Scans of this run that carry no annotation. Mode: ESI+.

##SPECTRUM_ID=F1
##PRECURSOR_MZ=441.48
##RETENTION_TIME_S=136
#m/z (Th)|int
423.0919|999
424.1695|721
397.1984|331
398.1066|177
425.1323|139
380.1560|115
405.0424|115
379.0990|113
395.1352|101
406.0681|99
381.1740|95
382.1614|73
396.1694|73
432.3155|54
361.1668|42
360.0122|40
//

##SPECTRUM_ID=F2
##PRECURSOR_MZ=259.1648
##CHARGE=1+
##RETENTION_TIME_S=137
#m/z (Th)|int
240.9995|999
242.1097|280
213.0732|233
240.1605|221
188.0688|185
215.1495|161
231.0654|104
199.0872|102
224.0858|99
227.0906|88
128.0852|87
223.0827|86
217.0446|82
200.0330|78
214.1470|71
216.0582|62
197.9848|62
229.9932|50
195.0316|50
250.0900|46
171.0146|44
184.0598|43
196.0383|42
212.0273|41
201.0429|41
169.1815|40
//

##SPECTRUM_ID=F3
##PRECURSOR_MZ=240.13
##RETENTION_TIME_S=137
#m/z (Th)|int
222.0058|999
180.0543|172
194.0356|161
196.1208|159
223.0708|135
204.1132|93
212.0467|84
198.1053|69
230.8622|58
178.0408|56
182.0424|53
180.9689|50
208.0516|40
//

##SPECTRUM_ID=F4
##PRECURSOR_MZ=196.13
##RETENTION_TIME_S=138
#m/z (Th)|int
178.0523|999
136.0076|340
149.9529|276
154.0296|199
151.9860|158
168.0470|118
179.0400|118
186.8600|95
181.0807|93
163.9731|54
161.0878|52
150.9603|51
134.9875|50
134.0848|50
138.0143|45
137.0779|43
165.9981|41
96.0355|41
//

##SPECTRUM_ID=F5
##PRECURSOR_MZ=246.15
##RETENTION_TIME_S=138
#m/z (Th)|int
228.0717|999
135.0190|579
229.0547|476
198.1489|379
200.0947|358
180.9776|296
154.1207|282
185.0988|246
140.0294|222
182.9937|168
210.1108|157
214.1222|129
163.0392|125
186.1048|115
218.0224|111
92.9017|108
202.0015|96
138.9958|95
215.0229|92
204.0440|72
123.0414|67
211.1428|65
128.9190|62
141.9588|62
171.9852|54
94.9212|52
188.0557|51
152.1466|49
160.2061|48
168.0874|48
137.0674|47
173.0952|47
183.9561|46
187.1704|46
106.9917|43
158.1856|42
//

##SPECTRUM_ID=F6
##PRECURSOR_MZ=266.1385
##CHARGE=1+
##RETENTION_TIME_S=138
#m/z (Th)|int
248.0044|999
220.0954|247
206.0925|201
222.0979|200
230.0799|188
249.0751|162
189.0275|106
204.1039|82
179.9851|70
238.0206|66
256.8280|64
194.1903|63
192.0161|61
160.9979|60
221.0552|58
223.1176|56
207.0793|55
202.0324|50
208.1126|40
//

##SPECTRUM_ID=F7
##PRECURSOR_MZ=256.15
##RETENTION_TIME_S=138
#m/z (Th)|int
238.1070|999
141.9725|342
196.1531|200
212.0826|160
210.1077|154
239.0718|131
237.1325|97
220.0172|95
247.1253|75
194.1359|71
211.0275|58
197.0585|54
228.0387|50
195.0180|43
155.9941|41
214.0048|40
//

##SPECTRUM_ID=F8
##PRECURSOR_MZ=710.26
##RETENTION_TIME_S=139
#m/z (Th)|int
692.1013|999
674.2295|274
666.0687|267
693.2223|226
701.0033|155
700.4725|152
555.2179|85
679.3155|84
278.2635|82
432.2430|81
535.3554|81
675.2549|79
647.2238|77
529.7839|76
691.2441|75
649.2892|74
666.9335|74
560.1771|73
563.7149|72
580.1318|69
648.2127|65
657.0832|61
603.8277|61
694.5906|60
590.9666|58
586.3410|57
693.8972|55
630.2897|54
582.5290|50
419.1561|47
669.8112|44
512.2103|43
363.0521|41
536.0679|41
583.1418|41
638.6757|41
//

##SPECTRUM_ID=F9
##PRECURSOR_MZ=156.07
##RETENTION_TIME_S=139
#m/z (Th)|int
138.0278|999
113.9043|608
128.0215|206
109.9044|155
138.9253|95
95.9653|74
110.9320|65
124.0026|54
112.9931|44
//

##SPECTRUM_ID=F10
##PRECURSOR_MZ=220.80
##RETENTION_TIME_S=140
#m/z (Th)|int
203.0219|999
202.0238|992
174.9826|303
176.0919|244
192.9624|207
178.0264|203
192.1061|203
177.0081|187
174.2043|156
161.0539|151
204.0195|136
179.0041|134
211.1438|97
183.9823|94
161.9788|87
160.0966|83
188.0611|75
163.9875|74
190.9457|66
138.0834|59
185.1430|57
132.0675|55
165.0083|55
211.8927|55
151.9596|53
190.0662|53
205.8533|52
147.9494|51
138.9641|50
205.0239|44
135.1226|44
158.9411|42
//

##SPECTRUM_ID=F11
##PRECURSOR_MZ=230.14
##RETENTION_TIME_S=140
#m/z (Th)|int
170.0326|999
211.9717|454
184.0592|83
213.0716|59
186.0486|59
220.8309|54
202.0168|48
188.1910|45
//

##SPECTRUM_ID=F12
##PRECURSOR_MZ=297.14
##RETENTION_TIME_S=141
#m/z (Th)|int
279.0539|999
278.1373|244
253.0760|209
280.0795|205
251.0829|164
261.0433|120
235.1343|96
236.0575|93
252.0615|85
237.2162|77
238.1012|75
269.1306|68
250.0919|56
180.1279|50
234.1024|49
//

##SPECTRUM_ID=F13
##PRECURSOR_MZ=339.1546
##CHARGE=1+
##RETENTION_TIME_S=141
#m/z (Th)|int
321.0971|999
303.0220|288
322.1317|257
293.1112|201
295.1227|171
277.2511|109
294.1244|92
320.2168|80
275.0938|57
279.1176|57
280.1009|55
278.1273|47
329.8609|41
//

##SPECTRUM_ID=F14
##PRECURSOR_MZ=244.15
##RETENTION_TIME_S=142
#m/z (Th)|int
226.0874|999
184.0225|180
208.0997|159
198.1076|119
215.9869|115
227.0240|108
166.1285|53
167.9933|51
202.1267|50
124.0379|42
//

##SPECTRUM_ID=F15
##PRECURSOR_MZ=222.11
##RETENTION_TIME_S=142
#m/z (Th)|int
204.0520|999
176.0945|184
178.0296|175
205.0101|153
193.9992|109
162.0026|91
207.0558|82
180.0074|82
203.0200|73
177.1011|65
159.9837|64
148.0222|63
149.9758|52
163.1165|47
179.2057|43
//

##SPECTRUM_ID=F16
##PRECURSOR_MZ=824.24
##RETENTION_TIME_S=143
#m/z (Th)|int
806.3024|999
779.8271|514
788.2491|354
772.3208|339
780.3552|280
762.2545|274
805.2535|268
801.8651|245
676.5916|201
805.7536|200
747.3178|181
468.1618|176
249.9759|163
807.3124|146
683.8895|143
513.4764|142
743.9143|141
605.4830|113
735.2648|112
386.3330|111
814.6592|110
650.1777|109
466.3089|102
516.9846|101
765.2206|101
387.8912|99
626.8826|99
376.1519|94
504.0505|90
430.0525|89
651.4810|87
736.7560|86
770.4341|83
406.0110|82
531.4921|79
574.3611|78
//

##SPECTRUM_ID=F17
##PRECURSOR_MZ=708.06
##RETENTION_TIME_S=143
#m/z (Th)|int
690.0861|999
689.1359|983
663.1489|374
646.3051|346
663.7689|151
672.0226|149
667.4396|146
691.3329|140
653.4420|125
662.2950|119
515.8170|119
685.8955|117
545.7625|112
677.0019|108
690.8262|107
478.7870|107
654.1396|106
676.2224|103
644.4653|97
562.4056|93
647.0458|92
664.3586|91
679.2875|89
576.4177|84
277.3177|83
546.6250|77
481.1901|76
635.2154|76
665.3071|71
625.4554|71
548.3087|70
685.2598|70
673.1360|69
632.9700|69
369.8217|64
649.0271|63
//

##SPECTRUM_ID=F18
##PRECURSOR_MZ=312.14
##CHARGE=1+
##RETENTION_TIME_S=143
#m/z (Th)|int
294.0339|999
268.1698|570
295.0392|242
266.1090|188
252.0745|164
276.0899|152
250.0821|118
284.2008|69
248.0240|61
267.0713|53
277.0384|50
282.0946|49
232.1544|42
//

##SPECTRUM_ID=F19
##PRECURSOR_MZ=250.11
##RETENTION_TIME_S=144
#m/z (Th)|int
232.0202|999
204.0366|239
206.0375|140
233.0309|134
190.0249|92
222.0143|90
190.9709|83
178.0767|82
205.1029|71
214.1392|67
187.9788|66
231.0932|60
208.0800|52
207.0918|48
164.1342|42
//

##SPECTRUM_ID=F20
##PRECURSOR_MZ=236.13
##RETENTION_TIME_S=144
#m/z (Th)|int
218.0562|999
192.0387|216
176.1098|214
190.0286|158
219.0271|118
208.1393|101
194.0759|88
200.1282|88
177.1304|65
180.0628|56
221.1815|55
145.9205|51
227.0088|49
204.0866|46
162.0683|45
191.0302|42
174.1845|41
//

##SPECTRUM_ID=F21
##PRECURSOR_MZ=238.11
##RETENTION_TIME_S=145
#m/z (Th)|int
220.0723|999
178.0777|194
194.0857|170
192.0602|160
220.9670|125
166.0204|93
210.0751|76
151.9778|70
202.1035|69
196.0022|53
180.1030|51
179.0867|47
147.1024|46
176.1470|46
138.1260|41
193.1404|40
//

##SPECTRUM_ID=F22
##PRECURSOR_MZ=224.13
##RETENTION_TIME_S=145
#m/z (Th)|int
206.0706|999
179.9698|260
177.9540|197
196.0407|186
207.0423|183
137.9913|139
164.0189|128
205.1140|124
165.0287|78
179.0177|75
135.9920|74
166.0845|66
188.9585|64
120.0454|60
177.0472|59
182.1157|52
162.1328|49
152.0275|48
168.0234|46
150.0361|41
188.2035|41
//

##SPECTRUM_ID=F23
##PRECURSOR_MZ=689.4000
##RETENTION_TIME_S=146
#m/z (Th)|int
671.1484|999
672.0651|543
645.3604|247
614.1520|137
625.2966|122
627.2770|113
643.0705|103
649.0381|79
629.4377|77
620.9531|77
659.0299|67
662.2477|67
680.1019|64
488.4736|60
400.9630|59
653.6926|55
654.2022|55
651.2537|54
626.5787|52
609.1895|47
205.8191|47
298.3005|44
539.1952|41
//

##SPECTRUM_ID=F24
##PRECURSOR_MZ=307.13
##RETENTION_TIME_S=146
#m/z (Th)|int
289.0617|999
288.0521|381
290.0973|359
263.1242|239
262.1166|211
271.0920|174
261.0581|158
245.0703|157
246.0223|99
178.1326|99
277.0727|98
247.1032|92
177.0800|92
279.1168|90
203.0192|84
260.1229|81
278.1088|75
248.1099|71
217.1333|69
264.0463|64
272.0826|62
244.1058|58
243.0203|54
204.1550|51
270.1182|48
219.0759|47
193.9649|44
218.1548|42
//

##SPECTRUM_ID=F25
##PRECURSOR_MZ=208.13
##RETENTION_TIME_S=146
#m/z (Th)|int
190.0751|999
163.9683|296
162.0354|231
180.0349|143
165.9731|126
191.0419|121
148.0368|75
108.1103|73
149.0630|61
171.9919|60
150.0104|59
152.0648|49
166.9112|49
163.0795|47
//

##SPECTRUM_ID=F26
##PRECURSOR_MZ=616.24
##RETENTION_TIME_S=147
#m/z (Th)|int
598.1053|999
599.0554|317
572.2939|255
579.7991|198
573.1550|113
606.6500|109
556.1493|81
484.1078|70
543.3562|67
554.4050|66
536.2647|61
555.1493|58
581.1486|57
597.2579|57
571.5825|54
574.1257|52
452.0366|52
276.2861|49
569.9415|46
552.2993|44
557.0806|44
607.3544|41
571.0811|41
//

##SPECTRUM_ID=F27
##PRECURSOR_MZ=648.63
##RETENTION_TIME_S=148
#m/z (Th)|int
630.0952|999
631.1010|820
604.1099|268
605.2108|142
611.9799|142
603.2849|104
613.2249|101
632.3654|98
639.7766|96
638.9309|81
588.1805|81
594.1640|80
568.2952|77
627.1826|75
546.2300|74
587.0002|63
545.3967|56
515.1730|52
445.3398|52
517.1868|51
556.1291|51
595.1310|50
487.9349|48
543.4130|46
411.3282|46
376.3051|44
461.0084|44
552.6063|43
502.0315|42
567.0888|42
572.0113|42
540.2424|42
601.9721|41
587.6307|41
618.7051|40
//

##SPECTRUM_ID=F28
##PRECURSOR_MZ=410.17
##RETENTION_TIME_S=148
#m/z (Th)|int
392.0958|999
393.1647|262
366.0551|245
364.0756|151
374.1460|137
348.1299|69
350.2095|62
365.0786|59
346.1845|46
338.1615|44
367.2731|44
//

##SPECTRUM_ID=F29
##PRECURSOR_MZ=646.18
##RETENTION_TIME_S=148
#m/z (Th)|int
628.1756|999
629.2191|261
602.0662|210
601.2518|185
584.4087|144
609.8609|134
294.1710|91
599.8611|77
566.2274|74
565.2065|73
637.0312|72
603.2641|60
456.3532|57
558.1125|54
562.0972|53
540.4507|52
610.5173|48
627.2076|46
592.2308|41
624.8762|41
//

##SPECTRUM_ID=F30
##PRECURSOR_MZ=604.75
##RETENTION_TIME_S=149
#m/z (Th)|int
586.1320|999
587.1011|856
560.1890|352
561.2514|316
569.0472|184
543.3301|142
559.2111|106
550.9792|86
595.8456|85
488.1536|71
516.9367|71
588.0333|69
540.0903|67
524.3448|67
567.8012|64
550.0516|63
542.1306|59
512.3672|57
577.3497|53
532.3012|52
425.1292|51
504.2317|50
533.1479|50
522.4680|48
540.9528|46
432.2286|45
558.2888|43
518.2386|41
585.5618|40
572.2235|40
//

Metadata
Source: Spheciospongia vesparium
Instrument: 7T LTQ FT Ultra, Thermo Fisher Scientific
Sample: method: reverse phase LC, positive ESI, FT-ICR; setting: near-shore hard bottom reef; treatment: inhalant reef water; material: seawater dissolved organic matter extract
Title: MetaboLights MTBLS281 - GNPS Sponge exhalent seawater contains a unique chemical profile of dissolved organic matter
